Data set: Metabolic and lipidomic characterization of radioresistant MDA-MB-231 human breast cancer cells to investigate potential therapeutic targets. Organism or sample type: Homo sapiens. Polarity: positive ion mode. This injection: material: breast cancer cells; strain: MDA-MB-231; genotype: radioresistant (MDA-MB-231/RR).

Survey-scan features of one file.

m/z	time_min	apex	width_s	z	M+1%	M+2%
594.9	1.10	4.4e4	17	-	-	-
563.2	1.10	3.9e4	6	-	-	-
787.1	1.11	1.4e5	15	-	-	-
801.0	1.11	7.8e4	17	-	-	-
819.4	1.11	5.5e4	1	-	-	-
761.2	1.11	4.9e4	1	-	-	-
758.7	1.11	4.5e4	9	-	-	-
1010.4	1.11	5.4e4	2	-	-	-
732.6	1.12	6.6e4	3	-	-	-
802.8	1.12	1.1e5	9	-	-	-
787.7	1.12	9.5e4	10	-	-	-
594.6	1.12	4.5e4	15	-	-	-
759.6	1.12	3.9e4	8	-	-	-
801.5	1.12	5.4e4	2	-	-	-
785.7	1.12	4.1e4	2	-	-	-
507.6	1.12	8.2e4	4	-	-	-
758.6	1.13	4.6e4	4	-	-	-
800.7	1.13	7.1e4	5	-	-	-
761.5	1.13	7.5e4	6	-	-	-
819.3	1.13	6.1e4	2	1	55	-
789.0	1.13	5.3e4	10	1	60	-
1012.5	1.13	1.2e5	12	-	-	-
819.1	1.13	7.3e4	13	-	-	-
1010.6	1.13	5.9e4	2	-	-	-
720.3	1.13	4.5e4	3	-	-	-
758.3	1.13	4.0e4	1	-	-	-
1011.3	1.14	1.6e5	9	-	-	-
782.6	1.14	4.1e4	3	1	52	-
1013.4	1.14	6.0e4	7	-	-	-
1009.4	1.15	4.4e4	13	-	-	-
761.7	1.15	6.6e4	1	-	-	-
804.1	1.15	5.9e4	10	1	53	-
786.0	1.15	4.4e4	3	-	-	-
1011.7	1.15	1.2e5	3	1	63	-
802.4	1.15	6.2e4	5	-	-	-
788.3	1.16	8.9e4	10	-	-	-
803.3	1.16	9.7e4	3	-	-	-
818.4	1.16	4.3e4	4	-	-	-
786.7	1.16	1.3e5	11	-	-	-
1010.8	1.16	7.9e4	0	-	-	-
